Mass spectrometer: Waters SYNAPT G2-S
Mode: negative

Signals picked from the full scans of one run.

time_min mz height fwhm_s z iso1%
7.85 600.216 6.0e2 40 - -
7.85 101.941 4.4e2 65 - -
7.85 212.001 4.0e2 56 - -
7.85 195.904 3.6e2 40 - -
7.85 341.174 3.6e2 20 - -
7.85 226.068 2.4e2 36 - -
7.91 385.217 8.5e2 28 - -
7.91 480.266 4.7e2 52 - -
7.91 499.290 3.5e2 28 - -
7.91 473.300 2.3e2 28 - -
7.98 289.616 1.5e3 48 2 34
7.98 668.204 3.0e2 25 - -
7.98 339.159 2.8e2 40 - -
8.04 393.166 1.7e3 31 - -
8.04 313.235 1.4e3 20 - -
8.04 146.938 5.9e2 45 - -
8.12 447.231 2.2e3 12 - -
8.12 183.011 4.8e2 33 - -
8.18 102.949 4.8e2 68 - -
8.18 399.230 3.2e2 15 - -
8.18 158.868 2.6e2 35 - -
8.18 465.091 2.6e2 15 - -
8.18 248.078 2.5e2 48 - -
8.18 306.915 1.4e2 33 - -
8.24 441.245 2.0e3 15 - -
8.24 315.250 1.2e3 23 - -
8.24 174.863 8.5e2 64 - -
8.24 166.910 2.4e2 60 - -
8.32 311.219 4.5e2 44 - -
8.32 551.274 4.0e2 20 - -
8.32 118.933 3.7e2 136 - -
8.32 258.914 2.4e2 61 - -
8.37 295.134 6.4e2 21 - -
8.37 257.844 2.2e2 20 - -
8.45 485.271 9.5e2 21 - -
8.45 176.858 3.0e2 84 - -
8.45 218.852 2.6e2 48 - -
8.45 275.882 2.5e2 23 - -
8.45 312.167 2.4e2 80 - -
8.45 323.219 1.9e2 20 - -
8.51 146.939 4.0e2 40 - -
8.51 398.881 2.8e2 56 - -
8.51 208.823 2.7e2 28 - -
8.51 210.820 1.7e2 49 - -
8.59 295.224 6.0e2 33 - -
8.59 262.908 1.5e2 28 - -
8.59 129.936 1.5e2 23 - -
8.65 340.195 4.4e2 23 - -
8.65 191.018 2.0e2 40 - -
8.65 490.795 1.4e2 31 - -
8.70 118.927 1.0e3 177 - -
8.70 340.853 3.3e2 28 - -
8.70 285.240 2.9e2 32 - -
8.70 267.142 1.9e2 25 - -
8.78 343.244 1.2e3 23 - -
8.78 315.250 1.2e3 20 - -
8.78 192.927 5.8e2 97 - -
8.78 279.159 3.6e2 56 - -
8.78 187.940 2.9e2 137 - -
8.78 196.904 2.4e2 53 - -
8.84 330.896 2.9e2 48 - -
8.92 473.275 9.2e2 32 1 40
8.92 305.172 5.9e2 16 - -
8.92 437.213 5.1e2 13 - -
8.92 260.914 3.1e2 121 - -
8.92 354.823 3.1e2 117 - -
8.92 274.786 2.2e2 40 - -
8.92 148.919 1.5e2 44 - -
8.98 309.170 7.2e2 72 - -
8.98 328.899 6.3e2 112 - -
8.98 269.210 4.1e2 53 - -
8.98 283.134 3.3e2 25 - -
8.98 425.253 2.8e2 28 - -
9.06 752.781 2.4e2 36 - -
9.06 107.050 2.2e2 25 - -
9.06 250.838 2.2e2 112 - -
9.06 381.221 1.8e2 28 - -
9.11 395.241 1.4e3 45 1 28
9.11 365.226 4.1e2 35 - -
9.11 101.924 3.2e2 101 - -
9.11 111.008 2.1e2 45 - -
9.17 464.869 2.5e2 36 - -
9.25 297.240 1.1e3 28 - -
9.25 190.927 5.2e2 144 - -
9.31 311.197 1.4e3 28 - -
9.31 484.783 4.6e2 65 - -
9.31 394.885 3.9e2 68 - -
9.39 396.885 6.1e2 101 - -
9.39 326.898 5.6e2 93 - -
9.39 172.990 3.8e2 48 - -
9.39 309.150 3.4e2 41 - -
9.39 113.989 2.6e2 89 - -
9.39 785.680 1.8e2 50 - -
9.45 100.926 6.9e2 70 - -
9.45 177.902 5.8e2 52 - -
9.45 766.757 5.3e2 20 - -
9.45 614.809 4.3e2 48 - -
9.45 452.751 4.1e2 28 - -
9.45 272.880 3.7e2 65 - -
9.45 258.913 3.5e2 48 - -
9.45 400.824 3.3e2 73 - -
9.45 520.733 3.2e2 60 - -
9.45 814.756 2.8e2 41 - -
9.45 266.850 2.8e2 85 - -
9.45 180.900 2.7e2 37 - -
9.45 174.887 2.6e2 28 - -
9.53 194.904 2.2e3 152 - -
9.53 114.934 1.5e3 137 - -
9.53 206.896 1.5e3 65 1 17
9.53 256.843 1.5e3 40 - -
9.53 199.850 1.3e3 48 - -
9.53 410.853 1.1e3 60 - -
9.53 300.807 9.6e2 28 - -
9.53 338.756 8.8e2 40 - -
9.53 377.267 7.9e2 65 - -
9.53 316.777 6.5e2 40 - -
9.53 834.738 5.9e2 20 - -
9.53 266.148 5.4e2 25 - -
9.53 184.914 4.9e2 73 - -
9.53 257.844 4.6e2 45 - -
9.53 620.754 4.2e2 56 - -
9.53 154.947 4.2e2 68 - -
9.53 195.904 4.1e2 76 - -
9.53 196.902 3.2e2 45 - -
9.53 828.638 2.8e2 40 - -
9.53 218.851 2.7e2 40 - -
9.53 334.838 2.2e2 45 - -
9.58 274.882 2.4e3 85 - -
9.58 342.868 2.3e3 68 1 16
9.58 187.006 1.5e3 73 - -
9.58 478.838 9.2e2 45 - -
9.58 510.781 7.2e2 40 - -
9.58 442.800 6.0e2 45 - -
9.58 630.782 5.9e2 69 - -
9.58 578.770 5.8e2 57 - -
9.58 782.726 5.7e2 41 - -
9.58 824.709 4.5e2 37 - -
9.58 254.807 4.5e2 45 - -
9.58 294.827 4.3e2 32 - -
9.58 594.731 3.4e2 48 - -
9.58 435.198 3.2e2 20 - -
9.58 468.810 3.1e2 50 - -
9.58 250.143 3.0e2 33 - -
9.58 790.669 2.7e2 28 - -
9.58 752.708 2.6e2 32 - -
9.58 750.781 2.5e2 50 - -
9.58 568.739 2.3e2 65 - -
9.58 724.855 2.3e2 33 - -
9.64 426.827 8.7e2 65 - -
9.64 217.852 8.0e2 32 - -
9.64 562.797 7.0e2 53 - -
9.64 730.713 5.5e2 44 - -
9.64 442.794 5.4e2 45 - -
9.64 526.748 4.9e2 60 - -
9.64 766.749 4.6e2 28 - -
9.64 400.728 3.7e2 32 - -
9.64 416.797 3.5e2 33 - -
9.64 544.813 3.1e2 20 - -
9.64 636.722 2.9e2 40 - -
9.64 346.810 2.7e2 40 - -
9.64 434.183 2.5e2 72 - -
9.64 402.823 2.0e2 53 - -
9.72 520.897 9.7e2 48 - -
9.72 494.811 8.2e2 52 - -
9.72 798.697 7.8e2 28 - -
9.72 264.853 7.5e2 44 - -
9.72 374.804 7.5e2 35 - -
9.72 432.187 7.3e2 45 - -
9.72 698.767 5.7e2 48 - -
9.72 814.663 4.5e2 32 - -
9.72 176.895 4.4e2 52 - -
9.72 594.740 4.3e2 53 - -
9.72 254.805 4.0e2 52 - -
9.72 368.792 3.9e2 53 - -
9.72 756.720 3.7e2 37 - -
9.72 682.797 3.6e2 60 - -
9.72 552.769 3.4e2 40 - -
9.72 384.763 3.1e2 96 - -
9.72 196.869 3.0e2 40 - -
9.72 774.690 2.8e2 37 - -
9.72 339.757 2.6e2 37 - -
9.72 197.855 2.2e2 24 - -
9.72 810.667 2.2e2 32 - -
9.78 306.819 2.0e3 68 1 24
9.78 290.855 7.8e2 40 - -
9.78 672.843 6.8e2 44 - -
9.78 170.943 5.2e2 44 - -
9.78 284.837 5.2e2 61 - -
9.78 594.829 5.1e2 56 - -
9.78 240.832 5.0e2 44 - -
9.78 546.823 5.0e2 53 - -
9.78 378.748 4.7e2 60 1 36
9.78 138.910 4.6e2 48 - -
9.78 730.798 4.4e2 32 - -
9.78 236.839 4.3e2 56 - -
9.78 304.825 3.9e2 37 - -
9.78 458.765 3.7e2 68 - -
9.78 788.673 3.7e2 48 - -
9.78 375.806 3.1e2 33 - -
9.78 220.845 3.0e2 35 - -
